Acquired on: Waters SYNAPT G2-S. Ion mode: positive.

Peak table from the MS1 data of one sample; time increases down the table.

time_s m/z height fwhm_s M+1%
727 681.275 2.8e2 116 -
727 186.103 2.4e2 44 -
727 414.216 2.4e2 72 -
727 407.131 2.1e2 39 -
727 646.756 1.6e2 23 -
730 362.929 6.7e2 23 -
730 463.866 3.0e2 35 -
730 159.092 3.0e2 47 -
730 134.097 2.8e2 107 -
730 435.166 2.3e2 56 -
730 204.150 1.9e2 64 -
730 714.737 1.7e2 39 -
735 248.869 8.7e2 71 -
735 294.940 3.8e2 56 -
735 104.071 3.2e2 80 -
735 386.843 2.4e2 52 -
735 205.144 2.4e2 44 -
735 349.184 1.9e2 47 -
735 313.239 1.8e2 32 -
738 165.103 4.0e2 128 -
738 178.160 2.7e2 39 -
738 653.286 2.4e2 64 -
738 181.134 2.0e2 44 -
738 113.072 1.9e2 28 -
738 595.236 1.8e2 31 -
742 718.837 3.9e2 116 -
742 317.052 2.7e2 20 -
742 199.096 2.6e2 72 -
742 784.742 2.4e2 44 -
742 353.214 2.4e2 28 -
742 395.879 1.8e2 47 -
746 377.120 1.1e3 184 -
746 289.125 7.6e2 80 -
746 153.114 3.7e2 195 -
746 714.746 3.1e2 92 -
746 402.358 2.8e2 68 -
746 181.098 2.0e2 16 -
750 333.095 1.1e3 175 -
750 201.111 3.5e2 72 -
750 470.803 2.6e2 24 -
750 329.195 2.5e2 80 -
750 448.886 2.3e2 52 -
750 768.760 2.2e2 33 -
750 845.697 2.2e2 23 -
754 289.068 7.4e2 118 -
754 761.562 6.4e2 28 52
754 112.896 6.2e2 56 -
754 750.781 6.2e2 111 -
754 227.125 4.2e2 103 -
754 787.585 2.5e2 28 -
754 166.134 2.4e2 59 -
754 688.738 2.4e2 80 -
754 166.951 2.2e2 51 -
754 536.793 2.2e2 48 -
754 261.074 2.0e2 39 -
754 329.189 2.0e2 28 -
758 174.128 1.0e3 215 -
758 377.212 4.3e2 23 -
758 725.296 3.3e2 44 -
758 165.139 3.2e2 41 -
758 400.218 2.9e2 83 -
758 356.191 2.8e2 75 -
758 445.167 2.7e2 56 -
758 150.091 2.7e2 44 -
758 350.267 2.5e2 43 -
758 181.116 2.4e2 39 -
758 176.081 2.2e2 36 -
758 705.503 2.2e2 36 -
758 484.778 1.8e2 43 -
758 269.138 1.5e2 48 -
763 125.108 1.8e3 235 -
763 110.072 8.7e2 92 -
763 332.331 5.7e2 100 -
763 150.128 4.1e2 67 -
763 163.124 3.0e2 64 -
763 175.125 3.0e2 49 -
763 164.108 2.6e2 28 -
763 132.081 2.4e2 31 -
766 138.103 1.1e3 230 -
766 152.119 7.0e2 195 -
766 333.151 4.1e2 87 -
766 194.129 2.8e2 119 -
766 231.099 2.7e2 31 -
766 718.840 2.5e2 39 -
766 373.218 2.4e2 31 -
766 317.048 2.1e2 39 -
769 381.110 6.3e2 243 -
769 331.209 5.8e2 76 -
769 148.112 3.5e2 44 -
769 172.153 2.8e2 28 -
769 203.131 2.8e2 44 -
769 138.092 2.6e2 151 -
769 417.116 2.3e2 44 -
769 259.152 2.3e2 100 -
769 398.238 2.1e2 23 -
769 285.133 1.6e2 20 -
769 229.156 1.6e2 44 -
769 218.138 1.6e2 41 -
774 111.092 1.0e3 223 -
774 164.119 7.4e2 61 -
774 167.118 4.3e2 123 -
774 124.077 3.5e2 43 -
774 188.120 3.1e2 92 -
774 239.089 2.9e2 28 -
774 581.270 2.7e2 41 -
774 189.051 2.6e2 39 -
774 192.150 2.1e2 41 -
778 122.097 1.1e3 223 -
778 150.103 9.7e2 238 -
778 297.242 3.0e2 80 -
778 509.201 2.7e2 41 -
782 137.108 1.1e3 228 -
782 483.177 5.7e2 24 -
782 166.109 4.3e2 84 -
782 280.096 4.1e2 72 -
782 126.111 2.8e2 59 -
782 493.277 2.0e2 16 -
786 109.077 9.4e2 68 -
786 233.079 8.9e2 76 -
786 191.129 5.0e2 36 -
786 289.157 3.3e2 36 -
786 612.181 2.7e2 64 -
786 262.179 2.6e2 24 -
786 177.103 2.5e2 68 -
786 152.022 2.2e2 31 -
790 123.092 1.7e3 223 -
790 421.147 7.3e2 103 -
790 461.143 3.2e2 40 -
790 637.247 2.9e2 139 -
794 146.981 2.0e3 28 -
794 377.121 1.1e3 40 -
794 139.915 1.0e3 17 -
794 290.074 8.5e2 56 -
794 177.114 7.7e2 25 -
794 107.060 7.3e2 20 -
794 479.850 5.8e2 17 -
794 463.877 4.6e2 25 -
794 609.261 4.5e2 31 -
794 411.862 4.0e2 15 -
794 495.825 3.9e2 28 -
794 449.199 3.9e2 56 -
794 168.114 3.7e2 25 -
794 292.073 3.6e2 179 -
794 162.113 3.6e2 80 -
794 259.117 3.6e2 36 -
794 587.250 3.0e2 28 -
794 350.256 2.3e2 48 -
797 546.821 1.9e3 17 -
797 834.742 1.6e3 12 -
797 698.771 1.4e3 12 -
797 260.897 1.3e3 28 -
797 494.810 1.1e3 12 -
797 342.861 1.1e3 17 -
797 562.796 8.8e2 20 -
797 480.833 8.8e2 17 -
797 206.885 8.5e2 12 -
797 178.123 8.1e2 17 -
797 259.915 7.7e2 20 -
797 768.755 7.4e2 12 -
797 261.110 7.0e2 80 -
797 290.847 6.8e2 17 -
797 426.821 6.6e2 20 -
797 266.843 6.2e2 12 -
797 123.941 5.3e2 28 -
797 136.087 4.9e2 95 -
797 714.745 4.9e2 17 -
797 400.819 4.7e2 36 -
797 536.795 4.6e2 20 -
797 291.864 4.1e2 59 -
797 157.084 3.5e2 52 -
802 231.123 1.8e3 12 -
802 216.923 1.4e3 20 -
802 189.114 1.3e3 28 -
802 134.072 1.2e3 17 -
802 176.935 3.8e2 43 -
810 133.064 1.6e3 16 -
810 113.941 9.6e2 20 -
810 115.979 7.6e2 28 -
810 139.964 7.2e2 33 -
810 132.955 4.0e2 28 -
819 100.933 7.2e2 63 -
819 105.963 4.5e2 28 -
822 279.864 1.2e3 32 -
822 258.887 9.9e2 28 -
822 357.842 8.5e2 52 -
822 149.956 7.8e2 20 -
822 246.863 7.4e2 43 -
822 185.892 5.6e2 20 -
822 219.932 5.1e2 20 -
822 173.870 4.5e2 15 -
822 112.978 3.9e2 36 -
822 220.933 3.4e2 23 -
822 134.943 3.2e2 28 -
822 325.870 3.1e2 51 -
822 297.876 3.1e2 28 -
822 137.947 3.1e2 23 -
822 157.897 3.0e2 39 -
822 146.952 2.7e2 20 -
822 114.936 2.4e2 15 -
822 197.898 2.1e2 20 -
